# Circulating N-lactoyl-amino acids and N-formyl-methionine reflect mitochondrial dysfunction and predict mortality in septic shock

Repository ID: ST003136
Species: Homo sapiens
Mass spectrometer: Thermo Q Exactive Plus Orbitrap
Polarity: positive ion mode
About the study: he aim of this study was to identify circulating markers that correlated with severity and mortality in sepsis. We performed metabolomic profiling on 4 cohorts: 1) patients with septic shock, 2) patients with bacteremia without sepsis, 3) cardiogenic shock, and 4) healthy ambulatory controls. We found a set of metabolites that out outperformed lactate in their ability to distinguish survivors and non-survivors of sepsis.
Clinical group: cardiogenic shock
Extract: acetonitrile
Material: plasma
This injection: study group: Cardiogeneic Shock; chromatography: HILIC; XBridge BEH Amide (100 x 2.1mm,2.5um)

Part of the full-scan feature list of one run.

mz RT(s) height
93.065 410 1.8e5
351.013 410 1.5e5
229.118 410 1.4e5
317.065 410 1.2e5
143.118 410 1.0e5
159.113 410 8.5e4
364.141 410 8.2e4
357.019 410 6.8e4
699.035 410 5.0e4
166.086 410 4.7e4
275.094 410 4.1e4
344.014 412 1.6e5
277.103 412 1.0e5
315.131 412 5.9e4
450.993 412 5.7e4
110.060 412 4.8e4
120.081 412 3.2e4
110.021 412 3.2e4
88.076 413 4.3e5
323.181 413 3.0e5
101.071 413 2.0e5
329.201 413 1.3e5
226.106 413 1.2e5
705.046 413 9.1e4
263.124 413 8.6e4
660.082 413 6.0e4
279.159 413 5.9e4
403.084 413 5.2e4
282.058 414 8.3e5
473.149 414 5.8e5
451.203 414 4.6e5
451.167 414 3.8e5
314.889 414 1.7e5
351.188 414 1.7e5
315.045 414 1.5e5
256.300 414 1.1e5
315.034 414 7.2e4
284.054 414 7.0e4
523.072 414 6.4e4
337.196 414 5.7e4
981.170 414 5.6e4
187.126 414 4.3e4
435.029 414 4.1e4
128.953 415 4.2e5
375.008 415 4.1e5
419.177 415 1.5e5
318.154 415 8.5e4
266.106 415 7.7e4
363.036 415 6.3e4
997.136 415 6.0e4
242.015 415 5.7e4
114.091 416 5.4e5
148.060 416 1.9e5
129.102 416 1.2e5
131.053 416 1.1e5
109.060 416 1.1e5
98.071 416 8.6e4
342.188 416 8.5e4
132.077 416 8.4e4
387.151 416 7.4e4
194.102 416 7.2e4
188.092 416 5.8e4
135.096 416 4.8e4
309.129 416 4.2e4
348.014 416 3.7e4
97.028 416 3.7e4
522.203 417 3.6e5
85.028 417 5.2e4
301.170 419 5.8e5
84.044 419 4.6e5
114.066 419 3.2e5
527.158 419 2.4e5
176.103 419 1.4e5
119.090 419 1.0e5
325.112 419 9.3e4
171.076 419 8.6e4
651.134 419 8.3e4
300.167 419 5.5e4
711.063 419 5.2e4
315.028 419 4.7e4
154.061 419 4.7e4
106.050 419 4.4e4
682.063 419 4.2e4
375.017 419 3.6e4
191.103 420 9.7e5
317.056 420 3.3e5
359.043 420 3.1e5
347.016 420 2.4e5
396.990 420 1.6e5
188.176 420 1.2e5
689.082 420 1.0e5
353.036 420 9.4e4
133.061 420 9.2e4
111.075 420 7.1e4
239.139 420 6.1e4
315.149 420 5.8e4
239.106 420 5.8e4
698.028 420 5.7e4
403.007 420 5.0e4
457.010 420 4.6e4
145.050 420 3.9e4
74.096 421 3.0e5
381.026 421 1.1e5
332.193 421 9.8e4
429.023 421 7.4e4
370.999 421 6.9e4
727.030 421 5.4e4
118.069 421 5.1e4
108.056 421 4.6e4
129.139 421 4.5e4
478.992 421 4.5e4
87.046 421 4.2e4
673.116 421 3.9e4
174.087 421 3.5e4
157.061 422 2.3e5
257.074 422 2.0e5
247.140 422 1.4e5
227.064 422 1.1e5
338.065 422 1.0e5
211.069 422 8.6e4
255.134 422 7.0e4
156.070 422 4.8e4
271.090 422 3.8e4
324.148 422 3.8e4
339.080 422 3.7e4
315.185 423 9.5e5
291.155 423 3.4e5
297.175 423 1.2e5
219.134 423 9.1e4
331.147 423 7.6e4
198.037 423 7.4e4
84.081 423 5.4e4
318.130 423 5.3e4
314.182 423 4.9e4
571.068 423 4.2e4
230.140 423 3.3e4
304.162 425 8.5e4
306.977 425 6.1e4
82.053 425 3.3e4
264.017 426 3.3e4
128.954 427 8.8e5
322.077 427 4.9e4
501.199 428 4.3e4
243.038 428 3.3e4
233.150 430 7.1e5
263.013 430 5.0e5
278.987 430 3.0e5
219.048 430 9.0e4
157.074 430 8.1e4
263.056 430 7.1e4
472.986 430 4.8e4
320.035 430 4.2e4
265.009 430 4.0e4
214.015 430 3.9e4
229.088 430 3.5e4
495.193 430 3.3e4
204.134 431 2.2e5
359.124 431 2.1e5
284.995 431 1.3e5
225.123 431 1.2e5
430.162 431 1.1e5
242.090 431 8.6e4
289.071 431 7.6e4
375.099 431 7.6e4
144.102 431 6.3e4
288.088 431 5.6e4
446.135 431 4.6e4
451.005 431 4.3e4
336.009 431 3.5e4
259.061 431 3.5e4
226.116 432 1.6e5
199.069 432 5.8e4
196.010 432 5.1e4
297.022 432 4.3e4
302.135 433 2.3e5
185.032 435 9.0e4
251.160 435 6.3e4
261.077 435 5.2e4
156.072 435 4.2e4
178.059 436 2.4e5
169.058 436 2.4e5
168.946 436 1.4e5
194.033 436 5.6e4
298.138 436 3.9e4
198.085 436 3.2e4
142.939 437 7.4e4
386.124 437 6.7e4
318.177 437 3.8e4
184.073 439 8.4e5
206.055 439 8.7e4
330.098 439 4.5e4
155.043 439 4.3e4
262.051 439 4.2e4
232.141 439 3.6e4
304.162 442 1.9e5
288.167 444 4.0e4
272.172 444 3.8e4
279.155 445 8.0e4
229.051 445 3.3e4
184.108 446 7.5e4
